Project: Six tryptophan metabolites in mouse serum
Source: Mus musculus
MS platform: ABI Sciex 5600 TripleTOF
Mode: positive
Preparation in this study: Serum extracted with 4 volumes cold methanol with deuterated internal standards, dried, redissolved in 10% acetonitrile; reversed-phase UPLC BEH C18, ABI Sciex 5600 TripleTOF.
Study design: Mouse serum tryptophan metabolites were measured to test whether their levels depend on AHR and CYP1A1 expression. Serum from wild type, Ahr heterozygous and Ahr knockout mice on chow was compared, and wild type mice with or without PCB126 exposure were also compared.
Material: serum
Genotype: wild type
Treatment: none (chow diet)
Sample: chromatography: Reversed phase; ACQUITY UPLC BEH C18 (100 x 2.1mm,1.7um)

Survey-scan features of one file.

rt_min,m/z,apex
5.44,232.1548,2.3e3
5.44,95.0853,1.7e3
5.44,723.4045,4.4e2
5.44,114.0905,3.8e2
5.48,596.3398,1.4e3
5.48,574.2242,7.6e2
5.48,267.1808,6.2e2
5.48,372.2241,5.5e2
5.48,420.1787,4.6e2
5.48,392.2887,3.5e2
5.48,436.3447,3.0e2
5.48,275.1602,2.4e2
5.48,126.9628,2.1e2
5.48,115.9630,7.8e1
5.53,274.0921,1.6e2
5.57,626.3522,3.8e2
5.61,597.3452,5.9e2
5.61,765.4116,4.2e2
5.61,749.4165,3.1e2
5.61,767.4267,2.9e2
5.61,195.9135,1.5e2
5.66,906.2998,6.5e2
5.70,271.1151,2.4e3
5.70,283.1158,1.9e3
5.70,267.1199,7.2e2
5.70,877.4877,5.7e2
5.70,865.8138,4.9e2
5.70,834.4699,4.7e2
5.70,444.1736,4.5e2
5.70,122.9631,3.8e2
5.70,309.2056,3.4e2
5.70,173.0796,2.1e2
5.70,522.3639,2.0e2
5.70,279.0898,1.9e2
5.70,209.1169,1.5e2
5.74,499.2879,1.3e3
5.74,737.4189,5.4e2
5.74,876.4795,5.2e2
5.74,477.3060,4.8e2
5.74,140.0675,4.7e2
5.79,225.1098,2.3e3
5.79,478.3067,2.5e2
5.83,276.1801,2.5e3
5.83,195.0995,1.1e3
5.83,199.0952,4.2e2
5.83,945.5384,3.4e2
5.83,455.2610,1.8e2
5.83,989.5627,1.5e2
5.83,68.9929,1.4e2
5.92,183.1013,2.5e3
5.92,123.0799,1.2e3
5.92,181.0839,8.5e2
5.92,361.2329,1.0e2
5.96,139.0751,1.1e3
5.96,239.0887,7.6e2
5.96,259.1516,5.1e2
5.96,987.5512,3.9e2
5.96,685.4252,3.2e2
5.96,663.3850,1.9e2
5.96,946.5396,1.7e2
5.96,289.1638,1.4e2
5.96,582.3231,9.5e1
5.96,357.0695,9.5e1
6.00,373.1467,2.6e3
6.00,253.1046,2.1e3
6.00,356.2645,7.7e2
6.00,311.2065,7.1e2
6.00,327.0761,4.7e2
6.00,315.1428,4.3e2
6.00,279.1218,4.0e2
6.00,404.0761,3.8e2
6.00,425.1767,3.3e2
6.00,368.1905,3.1e2
6.00,328.2317,2.9e2
6.00,161.0957,2.4e2
6.00,861.4904,1.9e2
6.00,193.0835,1.8e2
6.00,56.0113,1.5e2
6.00,194.1171,1.3e2
6.00,786.1604,1.2e2
6.00,210.9228,1.2e2
6.00,393.2962,9.0e1
6.04,215.1269,9.1e2
6.04,483.2877,4.1e2
6.04,347.1673,4.1e2
6.04,775.4574,2.6e2
6.04,113.1064,1.1e2
6.09,488.1136,9.5e2
6.09,971.5555,3.5e2
6.09,313.1431,2.4e2
6.09,55.0083,2.0e2
6.09,516.7610,2.0e2
6.09,115.9627,1.6e2
6.09,497.2680,1.2e2
6.09,164.9198,1.1e2
6.13,185.1154,4.3e2
6.13,633.4326,2.9e2
6.13,398.7516,2.4e2
6.13,245.1374,2.0e2
6.13,841.5533,1.7e2
6.13,60.0439,1.0e2
6.17,610.3559,1.9e3
6.17,272.0343,1.7e3
6.17,125.0590,1.5e3
6.17,818.4761,1.3e3
6.17,223.0946,8.6e2
6.17,588.3737,3.3e2
6.22,188.0700,1.2e3
6.22,255.0560,1.1e3
6.22,263.0868,1.1e3
6.22,204.1230,9.6e2
6.22,183.0999,7.1e2
6.22,207.1004,1.6e2
6.26,241.1424,1.0e3
6.26,169.0850,6.5e2
6.26,225.1103,5.0e2
6.26,744.4966,4.5e2
6.26,848.4863,4.3e2
6.26,960.5543,3.5e2
6.26,539.3242,3.4e2
6.26,533.2485,3.2e2
6.26,886.5239,3.0e2
6.26,508.8129,2.6e2
6.26,454.7867,2.1e2
6.26,237.1097,1.8e2
6.30,130.0640,1.3e3
6.30,594.3561,3.5e2
6.30,375.1990,2.4e2
6.30,774.4549,2.4e2
6.30,616.3379,2.3e2
6.30,128.9500,2.1e2
6.30,116.0705,1.2e2
6.35,372.2574,6.0e2
6.35,849.4899,3.8e2
6.35,413.2652,2.8e2
6.35,699.4403,2.5e2
6.35,277.1010,2.3e2
6.35,332.0962,2.0e2
6.35,309.0172,1.9e2
6.35,249.1092,1.6e2
6.35,195.9128,1.3e2
6.35,149.0225,1.3e2
6.39,929.5435,1.2e3
6.39,400.2893,8.5e2
6.39,355.2319,7.4e2
6.39,942.5621,4.8e2
6.39,454.2834,4.8e2
6.39,727.4079,3.5e2
6.39,281.1944,3.0e2
6.39,627.3325,2.1e2
6.39,186.9554,1.8e2
6.39,476.7655,1.4e2
6.43,303.1771,1.6e3
6.43,459.0948,9.7e2
6.43,314.1552,7.0e2
6.43,391.1919,6.4e2
6.43,208.9433,3.4e2
6.43,326.2525,3.3e2
6.43,650.8636,3.1e2
6.43,350.2230,3.1e2
6.43,437.2354,2.4e2
6.43,594.8570,2.2e2
6.43,608.3418,1.9e2
6.43,358.2001,1.7e2
6.43,341.0931,1.7e2
6.43,156.9653,1.3e2
6.43,53.8446,8.5e1
6.48,721.4228,1.9e3
6.48,130.9659,9.5e2
6.48,112.9551,8.0e2
6.52,706.3968,3.4e2
6.52,288.1793,2.7e2
6.52,664.3761,2.0e2
6.56,649.8900,3.9e2
6.56,265.1044,3.7e2
6.56,509.8178,3.7e2
6.56,677.3979,3.4e2
6.56,998.0946,2.6e2
6.56,392.2871,1.9e2
6.56,515.8190,1.7e2
6.61,959.5531,6.1e2
6.61,532.3010,4.7e2
6.61,190.9318,3.2e2
6.61,117.9341,3.0e2
6.61,705.4214,2.9e2
6.61,671.8705,2.7e2
6.61,769.9389,2.5e2
6.61,163.0755,2.3e2
6.61,544.3341,1.9e2
6.61,83.9965,1.8e2
6.61,126.9614,1.6e2
6.61,55.9338,1.4e2
6.65,356.0667,1.5e3
6.65,832.4898,1.5e3
6.65,153.0900,9.2e2
6.65,719.4083,5.0e2
6.65,782.9367,4.6e2
6.65,461.2911,4.2e2
6.65,762.4331,3.8e2
6.65,602.3405,3.7e2
6.65,738.3960,3.6e2
6.65,855.5689,3.3e2
6.65,405.7595,3.2e2
6.65,755.3852,3.0e2
6.65,727.9047,2.9e2
6.65,571.8566,2.8e2
6.65,239.1257,2.7e2
6.65,221.1175,2.2e2
6.65,996.5830,2.0e2
6.65,663.8755,2.0e2
6.65,571.3513,1.9e2
6.65,143.9585,1.8e2
6.65,732.9155,1.5e2
6.65,303.1317,1.2e2
6.65,577.3527,1.1e2
6.65,800.4647,1.0e2
6.65,131.9293,9.5e1
6.69,495.2772,2.3e3
6.69,943.5589,1.2e3
6.69,587.3354,8.8e2
6.69,195.0998,5.7e2
6.69,399.2579,5.4e2
6.69,565.3519,4.4e2
6.69,838.4790,3.2e2
6.69,413.2672,3.0e2
6.69,675.4068,2.6e2
6.69,735.4045,2.6e2
6.69,507.9777,2.4e2
6.69,205.0836,2.4e2
6.69,622.2148,1.8e2
6.69,626.8858,1.6e2
6.74,183.1009,1.8e3
6.74,330.0755,1.6e3
6.74,137.0955,9.3e2
6.74,209.0780,7.4e2
6.74,322.2220,6.7e2
6.74,173.0799,6.4e2
6.74,444.3162,6.4e2
6.74,416.2836,5.9e2
6.74,991.7408,5.6e2
6.74,933.4035,5.4e2
6.74,991.6141,5.3e2
6.74,991.5527,4.8e2
6.74,991.8056,4.7e2
6.74,933.5227,4.0e2
6.74,933.2867,3.9e2
6.74,933.3423,3.8e2
6.74,991.9288,3.6e2
6.74,991.4908,3.6e2
6.74,881.6615,3.3e2
6.74,881.7168,2.8e2
6.74,123.0797,2.5e2
6.74,832.9774,1.6e2
6.78,933.4624,3.5e2
6.78,576.3476,2.2e2
6.78,720.4139,1.7e2
6.78,881.7679,1.7e2
6.78,327.5986,1.6e2
6.78,71.9287,1.4e2
6.78,159.9627,1.2e2
6.82,347.2039,2.4e3
6.82,642.8697,6.2e2
6.82,325.2218,4.5e2
6.82,775.4449,3.1e2
6.82,96.9603,3.0e2
6.82,370.2803,3.0e2
6.82,713.9084,3.0e2
6.82,658.3772,2.9e2
6.82,817.9700,2.8e2
6.82,760.9555,2.0e2
6.82,236.9395,1.5e2
6.82,654.9094,1.5e2
6.82,113.1067,9.2e1
6.87,68.0115,1.2e3
6.87,109.1007,7.2e2
6.87,167.1045,5.0e2
6.87,544.6639,2.6e2
6.87,435.2200,2.5e2
6.87,846.4975,2.3e2
6.87,784.4480,1.3e2
6.87,115.9630,7.7e1
6.91,290.1956,1.4e3
6.91,227.1267,9.2e2
6.91,698.4036,7.8e2
6.91,830.4777,4.0e2
6.91,213.1110,3.7e2
6.91,676.4210,3.2e2
6.91,627.3891,2.0e2
6.91,55.0080,1.9e2
6.91,726.4095,1.9e2
6.91,900.5349,1.8e2
6.91,655.4009,1.8e2
6.91,595.3467,1.5e2
6.91,816.9917,1.5e2
6.91,709.9364,1.4e2
6.91,839.9841,1.4e2
6.91,253.1414,1.2e2
6.91,737.9539,1.1e2
6.95,436.1594,1.1e3
6.95,155.1065,4.3e2
6.95,873.0050,3.6e2
6.95,516.8269,3.5e2
6.95,886.0115,3.3e2
6.95,894.0109,3.0e2
6.95,929.5435,2.5e2
6.95,581.6877,1.9e2
6.95,710.9410,1.6e2
6.99,235.0935,1.3e3
6.99,177.0890,5.3e2
6.99,197.0778,3.2e2
6.99,949.5441,2.8e2
6.99,895.0152,2.8e2
6.99,782.4460,1.4e2
6.99,329.1558,1.4e2
7.04,389.2153,1.2e3
7.04,239.0881,8.3e2
7.04,753.9374,7.2e2
7.04,460.3097,6.3e2
7.04,538.8087,5.0e2
7.04,488.3399,4.8e2
7.04,594.3425,4.4e2
7.04,824.4756,4.0e2
7.04,443.2827,3.7e2
7.04,618.7072,2.8e2
7.04,598.7012,2.1e2
7.04,613.3729,1.8e2
7.04,738.4586,1.7e2
7.04,209.1166,1.7e2
7.04,682.4196,1.5e2
7.04,576.6857,1.4e2
7.04,72.9365,1.3e2
7.04,999.0789,1.2e2
7.04,742.9433,1.1e2
7.04,161.0954,1.0e2
7.08,269.1354,1.3e3
7.08,809.4690,9.2e2
7.08,572.3588,3.6e2
7.08,692.7537,2.8e2
7.08,229.1408,2.3e2
7.08,525.6628,2.3e2
7.08,488.3047,1.8e2
7.08,808.4735,1.6e2
7.12,628.3940,3.6e2
7.12,941.5476,3.2e2
7.12,655.7322,3.0e2
7.12,766.4722,2.9e2
7.12,694.4190,2.7e2
7.12,562.6859,2.3e2
7.12,697.4144,1.8e2
7.12,650.7313,1.5e2
7.12,194.1174,1.4e2
7.17,391.2291,2.0e3
7.17,297.1313,5.8e2
7.17,293.1353,2.4e2
7.17,877.5392,2.0e2
7.21,880.0095,5.9e2
7.21,53.0130,5.1e2
7.21,255.0578,4.7e2
7.21,730.4452,3.7e2
7.25,284.0562,2.1e3
7.25,816.4772,1.4e3
7.25,865.0024,1.3e3
7.25,760.9435,1.3e3
7.25,920.5416,1.3e3
7.25,705.4100,1.0e3
7.25,935.5400,1.0e3
7.25,649.8762,9.3e2
7.25,810.4705,6.4e2
7.25,769.4445,6.4e2
7.25,603.3693,5.9e2
7.25,431.1843,5.3e2
7.25,291.1188,4.5e2
7.25,636.7284,4.2e2
7.25,812.4705,3.7e2
7.25,769.9455,2.4e2
7.30,253.1045,1.9e3
7.30,976.0745,1.6e3
7.30,804.1616,8.4e2
7.30,599.3711,6.5e2
7.30,767.1355,6.5e2
7.30,567.0184,5.9e2
7.30,956.5534,5.8e2
7.30,236.1670,5.3e2
7.30,124.9641,4.2e2
7.30,249.1099,2.4e2
7.34,157.0848,2.5e3
7.34,509.2906,1.9e3
7.34,109.0995,1.2e3
7.34,928.0415,1.2e3
7.34,217.1318,1.1e3
7.34,872.5082,9.9e2
7.34,259.7609,9.3e2
7.34,673.4208,7.9e2
7.34,710.4396,5.6e2
7.34,281.1350,5.5e2
7.38,991.0723,1.4e3
7.38,751.4597,6.9e2
7.38,747.4645,6.5e2
7.38,886.1874,6.0e2
7.38,529.9982,5.8e2
